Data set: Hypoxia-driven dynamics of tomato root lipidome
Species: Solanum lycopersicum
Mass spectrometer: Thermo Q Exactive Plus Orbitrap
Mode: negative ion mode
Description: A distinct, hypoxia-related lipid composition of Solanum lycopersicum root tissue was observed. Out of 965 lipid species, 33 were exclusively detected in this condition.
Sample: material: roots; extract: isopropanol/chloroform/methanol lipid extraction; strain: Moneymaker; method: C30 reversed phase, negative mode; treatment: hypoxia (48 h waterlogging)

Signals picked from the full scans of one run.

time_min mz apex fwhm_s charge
3.79 153.8675 6.1e4 10 -
3.79 335.9123 5.3e4 33 -
3.79 165.8935 5.2e4 24 -
3.79 181.8886 5.1e4 16 -
3.87 244.8485 1.3e5 38 -
3.87 418.8762 1.1e5 41 1
3.87 144.9163 1.1e5 35 -
3.89 557.3586 1.4e5 35 -
3.95 144.9282 9.6e4 31 -
3.95 537.3277 5.1e4 9 -
3.97 417.8758 2.7e5 39 -
3.97 112.9977 5.9e4 19 -
4.02 115.9605 1.1e5 11 -
4.02 144.9173 8.4e4 39 -
4.02 144.9797 8.1e4 22 -
4.04 115.9151 1.3e5 31 -
4.07 158.9670 1.1e5 15 -
4.10 158.9083 1.1e5 27 -
4.10 112.9445 1.1e5 33 -
4.10 406.1454 1.0e5 24 -
4.12 379.1511 9.3e4 21 -
4.15 339.2329 3.9e5 22 1
4.15 158.9810 1.5e5 27 -
4.15 393.1378 1.4e5 22 1
4.15 113.0240 7.7e4 14 -
4.15 373.1052 7.7e4 17 -
4.15 116.8861 6.4e4 51 -
4.18 293.2124 1.3e5 16 -
4.18 438.1351 9.1e4 17 -
4.18 405.2225 6.1e4 20 -
4.20 113.0230 1.6e5 19 -
4.20 158.9674 1.5e5 14 -
4.20 159.0405 1.2e5 19 -
4.20 127.0388 8.7e4 47 -
4.23 115.9152 1.3e5 27 -
4.26 158.9821 1.5e5 13 -
4.26 383.2593 7.1e4 21 -
4.26 112.9894 5.7e4 19 -
4.28 409.2321 3.3e5 18 1
4.28 158.9098 1.3e5 10 -
4.28 112.9803 1.3e5 52 -
4.28 112.9456 1.2e5 30 -
4.28 280.8983 6.8e4 24 -
4.28 112.9976 5.4e4 6 -
4.31 323.2228 3.1e5 21 1
4.31 536.1175 3.0e5 22 1
4.31 115.0388 9.2e4 98 -
4.34 533.3207 1.6e5 13 1
4.34 420.1459 1.4e5 21 1
4.34 375.1482 1.1e5 21 -
4.34 248.9603 1.1e5 24 -
4.34 654.3597 1.1e5 10 1
4.34 144.9586 1.0e5 25 -
4.34 317.2334 1.0e5 14 -
4.34 412.1116 8.2e4 21 -
4.34 193.9308 6.5e4 87 -
4.34 555.4423 6.1e4 6 -
4.34 851.3744 6.0e4 11 -
4.34 455.2377 5.5e4 18 -
4.34 643.1791 5.3e4 8 -
4.36 159.0383 1.2e5 16 -
4.36 437.2058 6.0e4 18 -
4.36 467.2699 5.2e4 16 -
4.36 370.1454 5.2e4 10 -
4.39 127.0388 7.0e4 14 -
4.47 144.8650 8.0e4 31 -
4.47 144.9277 7.4e4 46 -
4.47 305.8966 5.1e4 14 -
4.50 115.9152 1.3e5 39 -
4.52 173.9253 3.7e5 54 -
4.52 144.9165 1.0e5 30 -
4.52 301.9041 9.1e4 49 -
4.52 129.9351 5.2e4 40 -
4.55 114.9327 5.0e5 52 -
4.55 144.9783 9.0e4 41 -
4.55 116.9236 8.6e4 11 -
4.60 737.3969 3.2e5 33 1
4.60 640.6377 5.5e4 15 -
4.63 372.1247 1.9e5 22 1
4.63 293.8698 1.2e5 52 -
4.63 471.3805 5.6e4 26 -
4.65 327.1270 1.7e5 22 -
4.67 130.9277 2.9e5 6 -
4.70 144.9162 1.0e5 42 -
4.72 115.9595 1.4e5 36 -
4.72 415.8814 5.3e4 57 -
4.72 112.9977 5.1e4 32 -
4.75 297.2436 8.0e4 27 -
4.77 210.9159 1.2e5 57 -
4.81 115.9153 1.3e5 42 -
4.81 158.9815 5.4e4 19 -
4.84 100.9245 4.1e5 11 -
4.84 130.9277 3.5e5 18 -
4.84 144.9282 9.6e4 49 -
4.84 163.8963 7.9e4 52 -
4.84 132.9275 5.6e4 62 -
4.86 257.9085 2.3e5 49 -
4.86 116.9237 7.6e4 25 -
4.86 371.8860 5.9e4 46 -
4.86 228.9055 5.5e4 37 -
4.89 213.9180 8.4e4 44 -
4.91 568.3621 1.9e5 26 1
4.94 694.4303 6.3e4 28 1
4.99 100.9245 4.0e5 13 -
5.02 398.1402 1.1e5 13 1
5.02 353.1427 9.7e4 20 -
5.02 116.8864 6.2e4 32 -
5.06 115.9154 1.3e5 20 -
5.06 418.8762 1.1e5 51 -
5.09 130.9277 3.0e5 7 -
5.09 213.9102 2.0e5 55 -
5.09 244.8485 1.1e5 51 -
5.11 480.3097 2.4e5 25 1
5.11 146.9302 8.4e4 57 -
5.11 179.8914 8.1e4 48 -
5.13 285.2436 1.1e5 25 1
5.16 144.9282 9.9e4 31 -
5.16 119.9307 5.1e4 49 -
5.18 115.9590 1.2e5 17 -
5.21 127.0388 1.1e5 51 -
5.21 115.8780 1.0e5 26 -
5.24 386.1404 2.5e5 9 1
5.24 112.9976 6.7e4 13 -
5.24 116.9228 5.5e4 16 -
5.26 112.9800 1.4e5 17 -
5.26 158.9663 1.0e5 21 -
5.34 280.8983 8.3e4 25 -
5.34 471.3328 6.3e4 16 -
5.34 150.9900 5.6e4 58 -
5.37 779.4072 4.2e5 11 1
5.37 130.9277 4.0e5 17 -
5.37 158.9813 2.8e5 22 -
5.37 893.3848 2.4e5 6 1
5.37 422.1617 1.7e5 19 -
5.37 116.9312 9.1e4 81 -
5.37 532.9311 6.5e4 25 -
5.37 408.1609 6.5e4 13 -
5.37 396.1559 6.0e4 10 -
5.37 311.1688 5.7e4 14 -
5.39 341.1425 2.5e5 21 1
5.39 248.9603 1.8e5 22 -
5.39 115.9235 1.7e5 63 -
5.39 539.1349 1.7e5 21 1
5.39 112.9881 1.3e5 48 -
5.39 381.1564 9.2e4 19 -
5.39 100.9447 7.0e4 22 -
5.39 184.8890 6.3e4 32 -
5.39 518.9151 6.2e4 27 -
5.39 577.0911 5.6e4 19 1
5.39 227.1286 5.5e4 22 -
5.39 516.9183 5.1e4 25 -
5.42 146.9223 3.5e5 348 -
5.42 383.2594 1.6e5 22 1
5.42 116.9681 8.9e4 39 -
5.42 482.9573 6.7e4 24 -
5.45 137.0232 3.7e5 6 -
5.45 201.1127 3.0e5 6 -
5.45 341.8573 2.8e5 47 -
5.45 158.9673 2.4e5 14 -
5.45 260.8990 2.0e5 33 -
5.45 128.9273 1.9e5 73 -
5.45 118.9314 1.3e5 227 -
5.45 426.1614 1.2e5 21 -
5.45 340.8595 1.2e5 44 -
5.45 146.9379 1.1e5 33 -
5.45 218.8775 9.7e4 21 -
5.45 161.0445 8.5e4 9 -
5.45 187.8881 7.2e4 21 -
5.45 215.1284 6.7e4 24 -
5.45 247.1186 6.6e4 13 -
5.45 150.8884 5.8e4 22 -
5.45 146.0528 5.7e4 47 -
5.47 100.9245 4.6e5 25 -
5.47 201.8584 3.3e5 288 -
5.47 147.9201 2.9e5 179 -
5.47 340.2363 1.6e5 22 -
5.47 342.2075 1.2e5 9 -
5.47 498.9700 1.0e5 21 -
5.47 112.9460 9.8e4 8 -
5.47 314.8608 8.1e4 22 -
5.47 428.1872 8.1e4 21 -
5.47 112.9976 7.6e4 22 -
5.47 144.9799 6.5e4 11 -
5.47 463.0121 5.9e4 25 -
5.50 265.1442 2.3e5 14 1
5.50 158.9102 2.1e5 18 -
5.50 102.9305 2.0e5 362 -
5.50 115.8790 1.6e5 33 -
5.50 198.8637 1.6e5 94 -
5.50 375.2754 1.4e5 17 -
5.50 261.9142 1.3e5 27 -
5.50 224.8798 1.1e5 21 -
5.50 137.8907 9.6e4 22 -
5.50 144.9159 8.9e4 23 -
5.50 116.8861 7.7e4 48 -
5.50 115.9405 7.3e4 57 -
5.50 484.9544 5.8e4 25 -
5.53 349.2419 3.9e5 10 1
5.53 135.8936 2.6e5 22 -
5.53 117.9238 2.1e5 91 -
